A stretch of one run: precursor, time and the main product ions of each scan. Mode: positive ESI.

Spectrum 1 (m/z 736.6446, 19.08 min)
719.3622[0.127]
575.3954[1.000]
465.3368[0.271]
463.3196[0.824]
439.3255[0.694]
437.2882[0.132]
263.1419[0.074]

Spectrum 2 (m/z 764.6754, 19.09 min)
747.4529[0.466]
746.4598[0.693]
729.5127[0.076]
728.5458[0.112]
603.4514[0.573]
602.4563[1.000]
601.4558[0.221]
491.3394[0.044]
490.3702[0.142]
489.3970[0.079]
467.3878[0.159]
466.3313[0.329]
465.3391[0.630]
464.3444[0.389]
463.3640[0.271]
442.4422[0.092]
441.3340[0.155]
440.3828[0.163]
439.3531[0.096]
289.1536[0.073]
183.9513[0.080]

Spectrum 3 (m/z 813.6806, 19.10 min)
796.5132[1.000]
795.4536[0.135]
778.5135[0.060]
652.4633[0.345]
651.4747[0.182]
628.4068[0.077]
514.3370[0.116]
513.4670[0.047]
512.2563[0.088]
511.3099[0.071]
492.3197[0.072]
491.3726[0.058]
468.4009[0.622]
467.3445[0.774]
466.3694[0.403]
465.3602[0.304]
464.2787[0.062]
463.3716[0.064]
439.2840[0.062]
314.1285[0.062]
313.0457[0.113]
312.1364[0.170]
311.1931[0.155]
296.1749[0.046]
294.2072[0.067]
293.1263[0.109]
184.9735[0.109]
183.9772[0.453]

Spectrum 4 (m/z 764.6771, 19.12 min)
747.4531[0.541]
746.4982[0.658]
729.4862[0.058]
728.4313[0.076]
603.4315[0.697]
602.4446[1.000]
601.4893[0.235]
491.3450[0.075]
490.3564[0.116]
489.3156[0.061]
467.3407[0.163]
466.3431[0.398]
465.3562[0.697]
464.3618[0.437]
463.3602[0.307]
442.3495[0.089]
441.3309[0.165]
440.3404[0.153]
439.3376[0.080]
289.1836[0.058]
183.9751[0.064]

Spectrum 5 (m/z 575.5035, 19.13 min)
519.3942[0.065]
501.4241[0.236]
483.4135[0.069]
339.2128[0.256]
319.2074[1.000]
313.3199[0.362]
301.2238[0.125]
265.1739[0.287]
263.1881[0.745]
247.1590[0.075]
245.1354[0.239]
239.0461[0.247]
237.1327[0.294]
235.1936[0.077]
221.1278[0.070]
219.1087[0.090]
189.0535[0.112]
185.0547[0.075]
177.0728[0.096]
175.0309[0.179]
171.0018[0.088]
163.0462[0.212]
161.0045[0.121]
149.0053[0.229]
147.0940[0.090]
137.1182[0.089]
134.9827[0.159]
133.0112[0.072]

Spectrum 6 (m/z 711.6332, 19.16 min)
694.3818[0.126]
550.4132[1.000]
549.4434[0.241]
466.3253[0.232]
465.3741[0.106]
440.3082[0.318]
439.3144[0.244]
438.2991[0.526]
437.2569[0.344]
412.3167[0.091]
411.3286[0.095]

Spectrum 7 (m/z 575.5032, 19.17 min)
501.3907[0.278]
339.2442[0.252]
319.1994[1.000]
313.2296[0.462]
301.1862[0.107]
265.1640[0.289]
263.1585[0.696]
249.1308[0.078]
247.3034[0.076]
245.1368[0.273]
239.0585[0.244]
237.1395[0.253]
235.1215[0.069]
221.2119[0.076]
219.2013[0.123]
191.1527[0.072]
189.0212[0.118]
177.0193[0.142]
175.1093[0.188]
171.1304[0.071]
163.0356[0.218]
161.0158[0.160]
151.0738[0.091]
149.0415[0.237]
147.1002[0.104]
145.0449[0.093]
136.9399[0.107]
134.9809[0.201]

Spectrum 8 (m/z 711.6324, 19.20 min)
694.4843[0.091]
550.4246[1.000]
549.3871[0.242]
466.3160[0.243]
465.3481[0.072]
440.3503[0.356]
439.3033[0.181]
438.2899[0.588]
437.2958[0.382]
412.4409[0.103]
411.4815[0.115]

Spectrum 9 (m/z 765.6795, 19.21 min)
748.4634[0.154]
747.5446[0.069]
621.4035[0.969]
604.4724[0.249]
603.4852[0.205]
602.5082[0.043]
599.3955[0.067]
509.3011[1.000]
487.4178[0.058]
468.4561[0.051]
467.3483[0.074]
466.3620[0.219]
465.3660[0.234]
464.3674[0.081]
463.3954[0.054]
461.2924[0.327]
439.3136[0.138]
327.0992[0.109]
313.3027[0.077]

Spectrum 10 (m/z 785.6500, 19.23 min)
768.9001[0.360]
726.3245[0.069]
624.6260[0.171]
512.4769[0.068]
511.2662[0.177]
440.3196[0.672]
439.3104[1.000]
367.3732[0.089]
311.7859[0.116]
294.2202[0.069]
293.1799[0.094]
241.1888[0.051]
215.1118[0.055]
197.1725[0.043]
184.0661[0.052]

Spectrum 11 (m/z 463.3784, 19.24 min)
389.2964[0.184]
319.1939[1.000]
301.1570[0.124]
263.1266[0.958]
249.1297[0.081]
245.1346[0.375]
235.0865[0.068]
201.0310[0.304]
199.1015[0.071]
191.0608[0.066]
189.0710[0.147]
177.0781[0.137]
175.0582[0.253]
163.0291[0.251]
161.0442[0.194]
149.0161[0.253]
146.9809[0.169]
145.0044[0.079]
137.0057[0.067]
134.9691[0.208]
132.9803[0.186]
130.9832[0.096]
126.9555[0.408]
122.9946[0.122]
120.9434[0.247]
118.9599[0.138]
108.9660[0.178]
106.9590[0.078]

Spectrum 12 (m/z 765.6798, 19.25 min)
748.4724[0.187]
621.4301[0.912]
604.4427[0.247]
603.4836[0.156]
602.4614[0.042]
599.4741[0.069]
509.3045[1.000]
487.3959[0.044]
467.3716[0.055]
466.3250[0.187]
465.3532[0.198]
464.3766[0.081]
461.3215[0.366]
439.3486[0.123]
327.2391[0.077]
313.3023[0.088]

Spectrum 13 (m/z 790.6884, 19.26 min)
773.4191[0.640]
755.4308[0.058]
646.4694[0.299]
629.4450[0.365]
624.5850[0.042]
605.5181[0.188]
601.5013[0.058]
534.2703[0.313]
533.3258[0.115]
491.2742[0.121]
490.4752[0.103]
489.4345[0.081]
469.4510[0.146]
468.4291[0.201]
467.3244[0.146]
466.3829[0.094]
463.2368[0.043]
462.3842[0.154]
461.2583[0.055]
441.2889[0.046]
440.3173[0.072]
351.2323[0.045]
288.3050[0.066]
287.1641[0.068]
186.0011[0.142]
185.0333[0.273]
183.9410[1.000]

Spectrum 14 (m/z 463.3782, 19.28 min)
389.2651[0.156]
319.2067[1.000]
301.1993[0.127]
263.1414[0.808]
249.1001[0.091]
245.1504[0.392]
201.0475[0.262]
199.1089[0.070]
189.0563[0.138]
187.1883[0.068]
185.0194[0.070]
177.0376[0.121]
175.0300[0.270]
163.0486[0.238]
161.0063[0.176]
149.0091[0.263]
147.0044[0.159]
144.9469[0.072]
137.0401[0.073]
134.9982[0.233]
132.9505[0.168]
130.9492[0.078]
126.9241[0.415]
123.0013[0.116]
120.9523[0.245]
118.9499[0.132]
108.9372[0.162]
106.9649[0.091]

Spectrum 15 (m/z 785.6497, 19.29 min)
768.5114[0.347]
767.5642[0.120]
624.5369[0.261]
512.2730[0.100]
511.2162[0.061]
440.3594[0.976]
439.3683[1.000]
311.1913[0.130]
294.2072[0.097]
293.2114[0.157]
184.0081[0.248]

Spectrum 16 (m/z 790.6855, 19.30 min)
773.5936[0.587]
772.5388[0.059]
755.6542[0.076]
646.5354[0.172]
645.6646[0.041]
629.5670[0.291]
628.4716[0.129]
605.3949[0.102]
601.4290[0.058]
573.4490[0.042]
534.3199[0.100]
533.3436[0.045]
491.4525[0.076]
489.2796[0.069]
469.3763[0.139]
468.2915[0.130]
467.3363[0.192]
466.3760[0.085]
462.5220[0.050]
461.3296[0.052]
441.4445[0.046]
351.1838[0.053]
287.1774[0.047]
271.2893[0.042]
186.0558[0.102]
185.0481[0.276]
183.9350[1.000]

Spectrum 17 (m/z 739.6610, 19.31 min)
722.5140[0.177]
578.4079[1.000]
577.4802[0.344]
576.5421[0.078]
483.4060[0.049]
468.3398[0.082]
467.3862[0.053]
466.3545[0.660]
465.3711[0.567]
464.3634[0.106]
463.3524[0.040]
442.2976[0.138]
441.2917[0.187]
440.3389[0.393]
439.3480[0.252]

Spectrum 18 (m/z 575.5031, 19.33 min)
519.3655[0.087]
501.4168[0.294]
483.3197[0.067]
339.2224[0.243]
319.1928[1.000]
313.1850[0.385]
311.2881[0.077]
301.1784[0.109]
265.1956[0.343]
263.1772[0.675]
249.1022[0.085]
247.1846[0.089]
245.1468[0.306]
239.0135[0.256]
237.2112[0.264]
219.0945[0.108]
189.0629[0.110]
177.0208[0.137]
175.0292[0.173]
163.0163[0.233]
161.0107[0.147]
159.1035[0.066]
150.9891[0.086]
149.0215[0.197]
146.9995[0.111]
137.0297[0.071]
134.9690[0.164]
132.9630[0.083]

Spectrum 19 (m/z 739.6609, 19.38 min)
722.4160[0.239]
578.4343[1.000]
577.4283[0.461]
576.4717[0.105]
468.3346[0.072]
467.3134[0.096]
466.3516[0.733]
465.3189[0.537]
464.3963[0.178]
442.2773[0.107]
441.3135[0.183]
440.3472[0.418]
439.3495[0.229]

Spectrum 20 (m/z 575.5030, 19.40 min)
501.3871[0.335]
339.2542[0.318]
319.1588[1.000]
313.3102[0.433]
311.1749[0.092]
301.1390[0.117]
265.2044[0.308]
263.1460[0.746]
247.1644[0.117]
245.1311[0.291]
239.0480[0.227]
237.1155[0.290]
221.0663[0.120]
219.1416[0.102]
203.1386[0.070]
189.0940[0.108]
177.0862[0.142]
175.1281[0.205]
163.0190[0.227]
161.0325[0.169]
159.1250[0.072]
157.1604[0.088]
149.0258[0.238]
147.0554[0.111]
145.0095[0.073]
136.9572[0.064]
134.9752[0.188]
133.0724[0.076]

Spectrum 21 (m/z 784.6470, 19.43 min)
767.4437[0.213]
623.3260[0.158]
511.2878[0.130]
439.3014[1.000]
311.2632[0.194]
293.2144[0.134]

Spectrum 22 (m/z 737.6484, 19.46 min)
720.3992[0.150]
576.4044[1.000]
575.4591[0.255]
466.2923[0.238]
465.3282[0.124]
464.3665[0.642]
463.3579[0.367]
440.3022[0.459]
439.3440[0.357]
438.3241[0.088]
437.3146[0.045]

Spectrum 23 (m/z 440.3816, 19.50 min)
240.0880[0.427]
239.0339[0.639]
222.2309[0.059]
221.1214[0.092]
165.1450[0.084]
152.1305[0.047]
151.0024[0.098]
138.0049[0.052]
136.9897[0.159]
127.9461[0.283]
126.9209[1.000]
124.9740[0.086]
123.9944[0.087]
122.9694[0.294]
110.9540[0.063]
109.9433[0.133]
108.9594[0.422]

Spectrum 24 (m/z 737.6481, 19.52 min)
720.4479[0.144]
576.4337[1.000]
575.4301[0.253]
466.3586[0.248]
465.3959[0.140]
464.3519[0.632]
463.3638[0.396]
440.3424[0.483]
439.3437[0.338]
438.3390[0.098]
437.3138[0.076]
263.1481[0.046]

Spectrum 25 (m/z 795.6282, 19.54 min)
777.5860[0.154]
764.5386[0.103]
763.5554[0.203]
739.4777[0.082]
725.5455[0.056]
713.5399[0.125]
685.3936[0.067]
671.4223[0.090]
651.5350[0.173]
650.3359[0.090]
611.4636[0.088]
603.3726[0.085]
599.5261[0.159]
585.4804[0.074]
543.4345[0.089]
511.4016[0.086]
510.3110[0.084]
509.3452[0.079]
467.3342[0.242]
465.3413[0.055]
313.2661[0.070]
311.1785[0.234]
293.2230[0.067]
283.1470[0.096]
237.1333[0.098]
211.2000[0.059]
201.0527[0.055]
197.0001[1.000]

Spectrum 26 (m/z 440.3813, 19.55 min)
240.0504[0.595]
239.0287[0.499]
222.1191[0.074]
221.1008[0.066]
165.0606[0.061]
151.9648[0.050]
150.9832[0.091]
137.9907[0.081]
136.9966[0.151]
127.9469[0.363]
126.9389[1.000]
125.9880[0.047]
125.0108[0.073]
123.9882[0.118]
122.9722[0.290]
111.0325[0.070]
110.0763[0.179]
108.9680[0.504]

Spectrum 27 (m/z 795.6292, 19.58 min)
777.5137[0.153]
764.5482[0.086]
763.6449[0.231]
736.4744[0.062]
713.4921[0.090]
671.4715[0.100]
651.3799[0.234]
650.4842[0.173]
645.5156[0.070]
617.3712[0.064]
611.5770[0.108]
599.4880[0.158]
585.5761[0.076]
549.4622[0.065]
543.5264[0.109]
511.3949[0.098]
510.3332[0.077]
487.5453[0.065]
467.2864[0.282]
465.3435[0.071]
439.2180[0.062]
407.3977[0.067]
339.2860[0.071]
313.1564[0.089]
311.1917[0.202]
293.1136[0.086]
237.1595[0.122]
196.9597[1.000]

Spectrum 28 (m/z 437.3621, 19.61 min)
363.2695[0.080]
293.1614[0.098]
237.1225[1.000]
219.1132[0.360]
201.0328[0.311]
163.0371[0.089]
148.9957[0.182]
137.0157[0.119]
135.0063[0.306]
126.9476[0.511]
122.9553[0.146]
120.9519[0.257]
110.9415[0.043]
108.9828[0.167]
106.9591[0.064]

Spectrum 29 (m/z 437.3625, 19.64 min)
363.2697[0.088]
293.1600[0.097]
237.1014[1.000]
219.0920[0.329]
201.0481[0.328]
177.0235[0.045]
162.9956[0.084]
149.0401[0.160]
137.1252[0.096]
135.0034[0.316]
126.9124[0.454]
122.9730[0.148]
120.9799[0.214]
110.9881[0.042]
108.9512[0.160]
107.0391[0.057]

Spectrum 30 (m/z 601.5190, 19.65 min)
545.4272[0.232]
527.4720[0.365]
509.4032[0.146]
345.2005[0.579]
339.2336[0.416]
337.2292[0.262]
321.3162[0.166]
319.1975[1.000]
314.2544[0.285]
313.1578[0.577]
301.3199[0.141]
289.2106[0.128]
271.1610[0.147]
265.1575[0.779]
263.1810[0.644]
249.1346[0.124]
247.1562[0.255]
245.0942[0.339]
189.0230[0.161]
177.0196[0.138]
175.0370[0.240]
173.0616[0.130]
163.0370[0.222]
161.0064[0.165]
159.1298[0.123]
148.9982[0.188]
147.0993[0.122]
144.9388[0.149]

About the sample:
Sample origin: Mus musculus
MS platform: LTQ-FT Thermo Scientific
Study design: Lipid droplets were isolated from hepatocytes of mice that were fed normal chow, fasted, or fed a high-fat diet. Lipidomic profiles of triacylglycerols and phospholipids were compared to see how nutritional stress changes the lipid droplet lipidome.
Preparation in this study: Lipid droplets isolated from mouse liver, lipids extracted, diluted 1:50 for TG and 1:3 for phospholipids; reverse-phase C18 UHPLC (Hypersil GOLD) with positive ESI on LTQ-FT Ultra.
Genotype: wild type
Treatment: fed high-fat diet
Method: phospholipid positive mode LC-MS, FT-ICR
Material: hepatocyte lipid droplets
Dataset: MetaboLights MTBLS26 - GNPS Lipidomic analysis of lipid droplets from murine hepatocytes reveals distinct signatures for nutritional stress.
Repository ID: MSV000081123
